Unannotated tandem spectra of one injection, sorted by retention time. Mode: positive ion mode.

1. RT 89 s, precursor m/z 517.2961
517.2957 100
514.3301 17
515.3272 9
388.2040 6
259.0648 2
146.0946 2
389.2027 2
100.0821 2
376.2194 2
375.2180 2
355.2339 2
345.2072 2
164.0845 1
117.0406 1
105.0403 1
175.1256 1
143.0582 1
366.2491 1
346.2057 1
203.1255 1
157.0771 1
384.2694 1

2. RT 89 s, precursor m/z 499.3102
499.3113 100
361.2012 19
497.2950 10
345.2061 9
362.2044 5
359.1830 2
346.2115 2
105.0430 1
497.2459 1
360.1902 1
496.2608 1
316.2449 1

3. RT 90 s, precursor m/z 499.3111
499.3113 100
361.2022 20
345.2067 8
497.2955 8
362.2048 4
359.1875 2
346.2104 2
360.1868 1
363.2129 1

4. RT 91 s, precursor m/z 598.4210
598.4210 100
471.3166 23
105.0417 8
202.1055 7
596.4055 6
339.2207 6
472.3231 5
323.2242 2
325.1381 2
469.2997 2
185.1091 2
473.3234 1
203.1071 1
307.1262 1
160.0907 1
168.0806 1
453.3038 1
340.2216 1
136.0512 1
580.4110 1
470.3107 1
100.0834 1

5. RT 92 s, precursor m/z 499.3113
499.3109 100
361.2017 22
345.2057 8
497.2950 5
362.2038 5
346.2086 2
359.1857 1
363.2050 1

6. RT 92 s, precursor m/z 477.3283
168.0807 100
185.1090 67
339.2183 55
136.0510 50
323.2228 28
343.1900 17
153.0798 12
340.2211 12
169.0840 10
109.0732 9
127.0859 8
186.1117 8
324.2270 7
137.0542 5
337.2032 4
125.0703 3
307.1917 3
344.1923 3
321.2083 2
108.0522 2

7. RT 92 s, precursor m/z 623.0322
623.0311 100
540.0040 89
477.9859 32
558.0157 27
393.9636 19
475.9898 19
455.9835 17
413.9711 12
415.9662 12
331.9444 9
541.0062 9
351.9514 6
457.9809 5
289.9316 5
269.9238 4
353.9471 4
373.9575 4
478.9843 4
287.9347 4
395.9606 4

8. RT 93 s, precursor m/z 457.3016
168.0808 100
321.2068 56
185.1091 56
136.0512 50
153.0796 12
322.2101 12
169.0840 11
186.1120 7
137.0547 5
289.1794 3
109.0738 3
95.0557 3

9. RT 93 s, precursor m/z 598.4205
598.4216 100
471.3192 26
202.1043 10
472.3222 9
105.0415 8
584.7387 8
339.2179 7
410.1424 7
584.2398 6
323.2232 6
168.0804 5
596.4034 5
185.1081 4
325.1343 4
585.2399 3
409.1426 2
307.1258 2
70.0306 2
340.2226 2
136.0501 2
473.3211 2
411.1472 2

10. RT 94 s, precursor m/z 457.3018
168.0809 100
185.1090 53
321.2070 51
136.0512 50
153.0796 12
322.2102 11
169.0842 11
186.1120 6
137.0548 5
109.0733 3
289.1792 3

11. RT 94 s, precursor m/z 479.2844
479.2847 100
343.1904 23
168.0808 22
185.1091 16
339.2186 12
136.0511 12
323.2232 6
344.1933 5
153.0796 3
340.2219 2
169.0840 2
109.0732 2
127.0864 2
186.1120 2
477.2700 1
324.2259 1
137.0546 1
307.1926 1

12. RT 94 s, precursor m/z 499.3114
499.3112 100
361.2020 21
345.2057 7
497.2951 5
362.2050 4
346.2090 2
359.1862 1
345.1717 1
363.2057 1
343.1902 1

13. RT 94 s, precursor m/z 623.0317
623.0318 100
540.0050 80
477.9856 27
558.0151 25
393.9644 17
475.9900 16
455.9832 15
413.9705 12
415.9668 10
331.9445 9
541.0069 8
351.9519 5
289.9319 5
457.9786 5
395.9606 4

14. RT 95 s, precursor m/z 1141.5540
1141.5536 100
1113.5581 30
1114.5627 18
793.3707 9
765.3757 8
1115.5632 8
1044.4978 6
349.1781 5
1016.5078 5
794.3728 4
295.1649 4
890.4247 3
766.3770 3
668.3195 3
1045.5055 3
321.1825 3
696.3168 3
663.3250 3
252.1209 2
1116.5669 2
1017.5095 2
1070.5175 2

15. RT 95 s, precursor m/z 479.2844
479.2843 100
343.1904 23
168.0807 10
185.1089 7
339.2188 6
136.0513 5
344.1930 5
323.2223 3
477.2703 1
153.0795 1
476.2755 1
340.2224 1
169.0841 1
476.7774 1
109.0730 1
127.0864 1
186.1123 1
324.2258 1
137.0549 1

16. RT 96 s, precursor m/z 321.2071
168.0809 100
136.0511 78
185.1092 18
169.0837 10
137.0554 8
153.0794 8
108.0529 6
95.0560 3
109.0735 3
81.0378 2
321.2079 2
93.0397 2

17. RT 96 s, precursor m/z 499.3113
499.3109 100
361.2021 22
345.2061 6
497.2943 5
362.2043 4
359.1866 1
346.2100 1
360.1913 1
363.2081 1

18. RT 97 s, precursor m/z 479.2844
479.2844 100
343.1904 24
168.0809 7
344.1934 5
185.1090 5
339.2186 4
136.0513 4
477.2710 2
323.2229 2
476.2756 2
476.7771 1
153.0800 1
377.1674 1
340.2227 1
169.0838 1
109.0736 1
345.1953 1
359.1561 1
408.2280 1
186.1120 1
257.1222 1

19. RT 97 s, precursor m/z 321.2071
168.0809 100
136.0512 77
185.1089 16
169.0844 9
153.0795 8
137.0551 7
108.0528 6
95.0558 3
109.0733 3
321.2070 3
81.0381 2
150.0685 2
108.0163 2

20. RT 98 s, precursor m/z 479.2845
479.2844 100
343.1903 23
344.1936 5
168.0809 4
477.2703 3
185.1093 3
339.2186 2
136.0512 2
476.2766 1
476.7765 1
323.2225 1
377.1671 1
341.1748 1
345.1967 1
408.2293 1
359.1560 1
153.0795 1
257.1213 1

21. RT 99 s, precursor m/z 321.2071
168.0808 100
136.0513 79
185.1090 18
169.0843 9
153.0798 8
137.0554 7
108.0528 6
95.0556 3
81.0382 3
109.0737 3
321.2066 2
150.0690 2
67.0199 2
93.0400 2

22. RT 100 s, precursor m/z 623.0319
623.0314 100
540.0042 85
477.9858 32
558.0153 28
393.9632 18
475.9893 17
455.9826 15
413.9712 12
415.9663 12
541.0056 9
331.9443 8
351.9515 6
457.9793 5
289.9323 5
478.9836 4
353.9471 4

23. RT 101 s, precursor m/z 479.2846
479.2845 100
343.1906 24
344.1934 5
477.2704 2
476.2754 1
476.7770 1
168.0811 1
408.2289 1
341.1743 1
345.1955 1
377.1662 1
257.1222 1
359.1571 1

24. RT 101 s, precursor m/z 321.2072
168.0809 100
136.0512 77
185.1087 16
169.0841 9
137.0551 8
153.0796 7
108.0527 5
81.0381 3
95.0559 3
109.0732 3
321.2072 2
67.0199 2

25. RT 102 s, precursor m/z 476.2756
343.1905 100
321.2072 42
476.2754 38
168.0811 20
185.1088 14
344.1935 13
136.0517 8
322.2111 7
408.2282 7
377.1677 5
257.1216 5
341.1752 5
408.7319 4
359.1557 3
323.2193 3
153.0794 2
248.1156 2
169.0844 2

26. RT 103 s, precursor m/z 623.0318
623.0318 100
540.0042 88
477.9857 31
558.0150 28
475.9905 19
393.9641 19
455.9836 16
415.9666 12
413.9711 11
331.9438 10
541.0068 9
351.9518 7
289.9317 5
457.9790 4
395.9608 4
353.9462 4
478.9879 4
291.9275 4
287.9366 4
373.9579 4

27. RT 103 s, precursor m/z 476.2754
343.1905 100
321.2075 39
476.2764 30
168.0810 19
185.1091 15
344.1942 13
136.0514 9
322.2106 8
341.1742 7
408.2298 6
377.1688 4
257.1216 4
323.2222 4
408.7309 3
359.1552 3
153.0791 3

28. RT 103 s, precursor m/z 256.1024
136.0521 100
239.0335 47
157.9676 31
222.0044 29
166.0629 29
225.0148 29
240.0192 26
79.0215 26
226.0354 25
235.0003 25
185.9663 24
253.0122 23
81.0369 22
222.9993 21
223.9853 20
197.9655 18
95.0566 17
225.9991 16
107.0590 16
137.0543 16
67.0191 16
207.0035 15

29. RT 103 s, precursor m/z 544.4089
321.2071 100
168.0807 33
185.1094 32
322.2108 20
136.0511 20
260.1145 9
393.1411 8
153.0795 6
288.1106 6
377.1669 5
495.2511 5
121.0383 5
264.1081 5
359.1561 5
375.1280 4
479.2871 4
541.2563 4
319.1908 4
88.0812 4
257.0439 3
169.0840 3
186.1139 3

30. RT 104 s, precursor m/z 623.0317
623.0314 100
540.0043 86
477.9858 32
558.0153 28
393.9635 18
475.9900 18
455.9831 17
415.9665 12
413.9712 11
331.9443 10
541.0064 9
351.9511 8
289.9314 6
457.9792 4
353.9471 4
269.9236 4
395.9604 4
290.9154 4

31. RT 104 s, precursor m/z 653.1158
174.0015 100
196.0240 85
216.0158 52
214.0359 49
404.0872 23
362.0738 19
653.1158 16
440.0639 12
406.0845 9
197.0276 8
127.9905 8
442.0624 8
175.0041 7
207.0163 7
178.0118 6
217.0193 6
107.0576 6
398.0527 6
171.0361 6
364.0728 6
617.1388 6
143.0396 5

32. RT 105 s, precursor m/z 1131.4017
675.0978 100
677.0959 76
639.1205 57
676.1015 31
641.1182 21
678.0989 20
640.1257 15
679.0932 14
479.2832 12
642.1230 7
424.0899 7
655.1149 5
480.2866 4
680.0946 3
656.1169 2
643.1176 2

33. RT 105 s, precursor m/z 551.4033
551.4037 100
424.2999 23
519.3778 8
425.3028 7
113.0323 7
520.3793 3
459.3206 3
126.0652 3
382.2493 2
146.0950 2
100.0831 2
375.1309 2
393.1392 2
426.3081 1
437.3326 1
252.1816 1
460.3192 1
379.2826 1
257.0473 1
394.1451 1
144.0778 1
237.2043 1

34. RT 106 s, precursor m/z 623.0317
623.0315 100
540.0038 88
477.9854 34
558.0144 28
475.9904 21
393.9645 19
455.9823 17
413.9709 12
415.9668 12
331.9435 10
541.0056 10
351.9516 8
289.9322 6
457.9793 6
353.9481 5
329.9483 4
269.9236 4
478.9819 4

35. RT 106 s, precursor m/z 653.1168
174.0014 100
196.0242 90
216.0159 56
214.0361 53
404.0861 28
362.0739 20
653.1158 19
440.0650 12
197.0273 10
442.0605 8
406.0839 8
127.9909 8
175.0040 7
398.0511 7
617.1364 7
107.0575 7
171.0375 6
215.0386 6
217.0182 6
405.0893 6
143.0391 6
207.0163 6

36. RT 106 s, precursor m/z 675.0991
639.1216 100
424.0906 82
641.1204 42
640.1244 35
426.0871 28
675.0975 27
425.0935 18
482.0802 18
642.1212 9
484.0782 5
427.0894 5
483.0822 4
236.0195 3
643.1144 2

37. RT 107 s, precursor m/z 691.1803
198.0402 100
215.0678 99
211.0363 79
239.0334 40
200.0196 27
453.1241 25
691.1806 19
193.0242 15
435.1100 14
86.0651 12
199.0416 11
216.0706 10
180.0279 9
212.0395 9
182.0074 8
455.1283 7
449.1006 7
417.1553 7
477.0965 6
121.0751 6
454.1289 6
129.9708 6

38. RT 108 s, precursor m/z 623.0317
623.0318 100
540.0042 86
477.9857 30
558.0150 27
475.9892 18
393.9637 17
455.9824 16
413.9701 11
415.9666 10
541.0062 9
331.9442 8
351.9519 7
457.9792 6
289.9319 5

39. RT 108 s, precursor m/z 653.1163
174.0016 100
196.0243 91
216.0157 59
214.0360 57
404.0871 26
362.0743 19
653.1154 18
440.0638 14
406.0850 9
197.0272 8
175.0045 7
442.0627 7
171.0365 7
364.0708 7
127.9902 7
617.1364 6
107.0580 6
215.0390 6
398.0520 6
207.0153 6
178.0124 6
143.0380 6

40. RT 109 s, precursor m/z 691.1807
215.0680 100
198.0401 98
211.0365 83
239.0333 39
200.0199 27
453.1242 25
691.1800 18
193.0246 14
435.1099 14
86.0653 13
199.0420 12
216.0711 10
180.0276 10
182.0075 10
212.0397 8
455.1293 8
449.1013 7
477.0973 7
121.0747 6
454.1283 6
238.0491 6
129.9705 5

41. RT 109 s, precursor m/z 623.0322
623.0316 100
540.0040 83
477.9862 29
558.0148 25
393.9636 17
455.9833 17
475.9894 16
415.9664 11
413.9700 11
331.9442 10
541.0071 9
351.9519 6
289.9311 5
457.9790 5
353.9466 4
290.9157 4

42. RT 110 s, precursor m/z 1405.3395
713.1626 100
715.1603 75
714.1656 35
716.1641 24
677.1854 19
717.1587 16
679.1843 8
678.1882 6
718.1611 5
680.1867 2

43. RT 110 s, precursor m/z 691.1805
198.0401 100
215.0681 99
211.0363 81
239.0334 40
200.0199 29
453.1249 26
691.1794 18
193.0249 15
435.1104 15
86.0652 14
199.0425 11
216.0705 11
180.0278 9
182.0075 9
212.0394 8
455.1284 8
449.1016 8
477.0964 7
121.0750 6
129.9704 6
454.1270 5
417.1560 5

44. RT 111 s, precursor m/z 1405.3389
713.1625 100
715.1604 74
714.1661 33
716.1633 23
677.1856 18
717.1588 17
679.1831 8
678.1894 5
718.1608 5
680.1858 2

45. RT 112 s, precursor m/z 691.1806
198.0401 100
215.0680 97
211.0364 86
239.0333 40
200.0199 28
453.1251 25
691.1802 20
435.1105 15
86.0651 14
193.0248 14
199.0424 12
180.0275 11
182.0075 10
216.0708 10
212.0393 9
449.1016 8
455.1301 8
121.0750 7
477.0966 6
417.1552 6
454.1286 5
238.0494 5

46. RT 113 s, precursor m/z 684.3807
290.1271 100
164.0856 86
99.0149 32
530.3203 25
403.2169 20
291.1305 18
201.0514 12
165.0891 10
623.1350 10
184.0234 10
305.1752 9
262.1304 8
121.0748 8
531.3237 8
587.1569 7
100.0830 7
401.0883 7
224.1485 6
404.2193 5
624.1382 5
359.0926 5
395.0706 5

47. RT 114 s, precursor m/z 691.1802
198.0401 100
215.0680 93
211.0364 81
239.0334 40
200.0198 28
453.1245 26
691.1801 20
193.0247 14
435.1100 14
86.0652 13
199.0422 11
180.0280 10
182.0077 9
216.0710 9
212.0396 9
455.1286 8
449.1025 7
454.1281 6
238.0497 6
477.0964 6
121.0749 6
129.9707 5

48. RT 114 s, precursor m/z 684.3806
290.1271 100
164.0857 92
99.0149 33
530.3201 25
403.2166 20
291.1301 18
201.0514 11
165.0892 10
305.1752 10
184.0232 10
623.1344 8
262.1301 8
531.3237 8
100.0832 7
224.1487 7
121.0748 7
401.0887 6
587.1577 6
404.2207 5
395.0709 5
383.0773 5
624.1370 4

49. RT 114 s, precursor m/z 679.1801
201.0512 100
184.0233 71
621.1375 69
585.1598 65
290.1270 59
164.0857 59
623.1342 53
401.0883 52
121.0749 50
357.0953 44
383.0767 43
157.0558 36
385.0909 34
393.0739 33
587.1562 24
622.1388 22
395.0707 22
213.0527 21
99.0147 20
421.0696 19
586.1637 19
441.1206 18

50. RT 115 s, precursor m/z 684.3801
164.0855 100
290.1270 97
99.0147 39
530.3198 23
403.2160 20
291.1303 17
165.0888 10
305.1750 10
201.0513 9
262.1303 9
100.0829 8
184.0231 7
224.1489 7
531.3222 7
623.1349 6
121.0750 6
404.2203 5
401.0883 5
587.1578 4
395.0708 4
432.2803 4
277.1784 4

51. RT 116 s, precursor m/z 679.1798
201.0511 100
164.0855 85
290.1272 75
621.1362 75
184.0232 75
585.1592 67
401.0883 60
623.1340 55
121.0748 49
357.0948 47
383.0768 46
157.0557 38
385.0903 34
393.0734 33
99.0147 27
587.1558 25
679.1787 24
395.0702 23
622.1392 23
213.0521 20
586.1626 19
421.0681 19

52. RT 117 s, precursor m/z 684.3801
290.1267 100
164.0854 98
99.0147 39
530.3196 23
403.2159 20
291.1302 17
165.0886 11
305.1745 10
201.0509 10
262.1300 8
531.3237 8
184.0229 8
224.1486 8
623.1351 7
100.0828 7
121.0746 6
404.2201 5
401.0876 5
587.1564 4
395.0701 4
624.1344 4
277.1789 4

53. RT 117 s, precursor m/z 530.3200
164.0855 100
99.0149 60
290.1267 56
224.1489 14
305.1748 13
165.0889 11
291.1294 10
100.0832 10
277.1785 9
403.2143 8
262.1294 7
100.0178 5
225.1545 2
306.1790 2
432.2784 2
530.3200 2

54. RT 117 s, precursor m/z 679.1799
201.0510 100
184.0231 73
164.0856 65
585.1595 64
290.1267 64
621.1364 63
401.0881 55
121.0748 52
623.1334 51
383.0764 42
357.0945 41
393.0741 35
385.0899 33
157.0554 32
99.0148 24
622.1407 23
587.1562 22
213.0519 20
395.0708 19
586.1624 19
441.1199 19
679.1785 18

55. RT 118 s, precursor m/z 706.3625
706.3628 100
667.1832 10
703.1607 7
665.1848 5
609.1379 4
668.1866 4
704.1656 4
312.1107 3
282.0765 3
310.0739 3
417.2229 3
607.1429 2
666.1899 2
669.1869 2
565.1491 2
610.1419 2
550.2695 1
304.1349 1
427.2088 1
284.0745 1
608.1417 1
100.0833 1

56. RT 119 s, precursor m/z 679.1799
201.0510 100
184.0230 72
621.1362 67
290.1267 62
585.1588 62
164.0856 62
401.0883 53
121.0749 53
623.1342 48
383.0766 46
357.0948 40
393.0737 33
385.0909 32
157.0558 30
587.1566 26
99.0151 24
622.1395 21
586.1619 20
441.1205 20
213.0520 19
395.0712 19
421.0692 19

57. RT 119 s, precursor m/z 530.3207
164.0851 100
99.0151 72
290.1269 54
224.1488 15
100.0826 14
277.1777 11
305.1749 11
291.1291 10
165.0888 9
403.2178 8
262.1292 7
276.1136 4
225.1529 4
306.1786 4
404.2173 3
128.0819 2
248.1144 2
530.3150 2
432.2779 2
263.1340 2

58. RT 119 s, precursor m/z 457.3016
168.0808 100
455.2839 46
136.0511 28
185.1090 26
323.2219 11
169.0842 11
321.2061 10
109.0734 7
79.0222 6
343.1885 6
95.0192 6
153.0795 6
319.1878 4
135.0565 3
91.0238 3
107.0572 3
186.1122 3
95.0558 2
322.2084 2

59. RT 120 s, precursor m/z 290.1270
164.0852 100
99.0149 71
149.0611 11
165.0895 8
189.0686 7
159.0984 6
105.0411 6
157.0804 6
95.0565 6
204.0742 5
117.0438 5
123.0543 5
215.0697 5
131.0603 5
175.0915 5
172.0623 4
147.0969 4
214.1173 4
171.0593 4
203.0745 4
121.0381 4
167.0595 4

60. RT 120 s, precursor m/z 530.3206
164.0858 100
99.0146 68
290.1269 54
224.1478 19
100.0825 16
165.0891 11
291.1300 11
277.1797 8
305.1770 8
403.2169 7
248.1132 6
100.0178 5
262.1297 5
530.3181 3
404.2199 3
432.2860 3
225.1521 3
306.1758 3

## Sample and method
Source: Moorena bouillonii
Instrument: impact HD
Shrimp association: shrimp
Material: cyanobacterial biomass
Setting: Guam
Extract: dichloromethane-methanol (2:1)
Latitude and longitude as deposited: 13.60 N, 144.84 E
Dataset: Moorena bouillonii extracts
